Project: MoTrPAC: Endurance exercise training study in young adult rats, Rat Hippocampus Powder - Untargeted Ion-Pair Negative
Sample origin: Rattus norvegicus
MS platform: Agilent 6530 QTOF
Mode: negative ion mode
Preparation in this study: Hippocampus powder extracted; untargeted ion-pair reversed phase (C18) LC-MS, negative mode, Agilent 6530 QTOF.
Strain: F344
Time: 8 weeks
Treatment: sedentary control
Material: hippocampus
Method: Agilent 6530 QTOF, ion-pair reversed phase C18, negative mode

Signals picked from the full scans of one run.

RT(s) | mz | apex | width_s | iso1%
929 | 655.473 | 4.7e3 | 5 | 53
929 | 491.240 | 3.4e3 | 6 | 39
929 | 1178.178 | 2.6e3 | 10 | 32
929 | 683.459 | 2.4e3 | 6 | -
929 | 497.188 | 2.0e3 | 6 | -
929 | 439.276 | 1.5e3 | 3 | -
929 | 576.216 | 1.5e3 | 5 | -
929 | 509.144 | 1.5e3 | 5 | -
929 | 338.195 | 1.4e3 | 8 | -
929 | 573.242 | 1.2e3 | 6 | -
930 | 984.152 | 2.9e3 | 6 | -
930 | 253.217 | 2.9e3 | 8 | -
930 | 681.323 | 2.4e3 | 6 | 40
930 | 939.230 | 1.4e3 | 6 | -
930 | 1120.669 | 1.3e3 | 5 | 62
931 | 769.276 | 2.8e3 | 6 | 34
931 | 854.253 | 1.9e3 | 6 | 47
931 | 483.300 | 1.3e3 | 11 | -
931 | 725.321 | 1.1e3 | 8 | -
932 | 691.216 | 2.1e3 | 6 | -
932 | 579.441 | 2.0e3 | 4 | -
932 | 743.447 | 1.5e3 | 11 | -
932 | 861.169 | 1.3e3 | 7 | -
932 | 707.390 | 1.3e3 | 8 | -
932 | 396.147 | 9.5e2 | 12 | -
933 | 521.262 | 4.1e3 | 7 | -
933 | 738.429 | 1.3e3 | 4 | -
933 | 518.288 | 1.3e3 | 9 | -
933 | 925.541 | 1.2e3 | 5 | 72
933 | 744.451 | 1.2e3 | 8 | -
933 | 946.146 | 9.7e2 | 6 | -
934 | 558.260 | 4.3e3 | 5 | 25
934 | 1040.656 | 2.8e3 | 5 | 51
934 | 909.557 | 2.6e3 | 6 | 55
934 | 339.205 | 2.1e3 | 7 | -
934 | 762.504 | 2.0e3 | 4 | 66
934 | 883.543 | 1.9e3 | 8 | 43
934 | 793.460 | 1.9e3 | 6 | 57
934 | 637.195 | 1.8e3 | 7 | -
934 | 259.243 | 9.4e2 | 4 | -
935 | 796.437 | 4.1e3 | 5 | 63
935 | 485.144 | 3.8e3 | 8 | 27
935 | 799.410 | 3.5e3 | 6 | 49
935 | 555.191 | 3.1e3 | 8 | 38
935 | 1037.677 | 2.5e3 | 6 | 73
935 | 558.166 | 2.5e3 | 8 | -
935 | 716.231 | 2.1e3 | 7 | -
935 | 606.239 | 1.8e3 | 8 | 33
935 | 726.391 | 1.6e3 | 7 | -
935 | 801.216 | 1.4e3 | 4 | -
935 | 643.141 | 1.3e3 | 9 | -
935 | 640.168 | 1.2e3 | 8 | -
935 | 880.568 | 9.6e2 | 8 | 88
936 | 390.268 | 4.2e3 | 6 | -
936 | 609.277 | 4.2e3 | 8 | 28
936 | 631.251 | 3.3e3 | 9 | -
936 | 549.242 | 3.2e3 | 9 | 53
936 | 634.220 | 1.9e3 | 7 | -
936 | 971.864 | 1.7e3 | 10 | 66
936 | 541.327 | 1.6e3 | 14 | -
936 | 390.311 | 1.4e3 | 19 | -
936 | 410.161 | 1.3e3 | 31 | -
936 | 1049.843 | 1.3e3 | 8 | 61
936 | 471.261 | 1.3e3 | 12 | -
937 | 511.303 | 3.9e3 | 7 | 31
937 | 631.257 | 2.1e3 | 7 | -
937 | 684.416 | 1.3e3 | 8 | -
937 | 886.191 | 1.2e3 | 4 | -
937 | 874.503 | 1.2e3 | 6 | -
937 | 782.568 | 1.2e3 | 7 | 65
937 | 732.619 | 1.1e3 | 36 | -
937 | 359.265 | 1.1e3 | 14 | -
937 | 538.349 | 1.1e3 | 12 | -
937 | 407.260 | 1.0e3 | 5 | -
938 | 130.944 | 2.1e3 | 8 | -
938 | 983.646 | 1.8e3 | 8 | 56
938 | 575.374 | 1.8e3 | 15 | -
938 | 868.563 | 1.2e3 | 17 | -
938 | 1127.586 | 1.1e3 | 6 | -
938 | 358.295 | 1.0e3 | 4 | -
938 | 520.312 | 1.0e3 | 13 | -
939 | 1142.118 | 4.5e3 | 8 | 24
939 | 947.585 | 3.1e3 | 6 | 58
939 | 1032.564 | 2.8e3 | 6 | 57
939 | 596.359 | 1.9e3 | 5 | -
939 | 572.329 | 1.8e3 | 8 | 40
939 | 640.393 | 1.5e3 | 5 | -
939 | 957.631 | 1.5e3 | 6 | -
939 | 1124.679 | 1.4e3 | 11 | 67
939 | 714.258 | 1.3e3 | 11 | -
939 | 636.379 | 1.0e3 | 9 | -
939 | 699.386 | 9.5e2 | 13 | -
940 | 279.233 | 4.8e3 | 5 | 29
940 | 605.456 | 4.1e3 | 4 | 45
940 | 571.337 | 3.6e3 | 9 | -
940 | 626.305 | 3.0e3 | 8 | 41
940 | 1168.704 | 2.9e3 | 8 | 55
940 | 629.281 | 2.8e3 | 7 | 39
940 | 568.357 | 2.8e3 | 13 | 56
940 | 1117.541 | 2.8e3 | 6 | 47
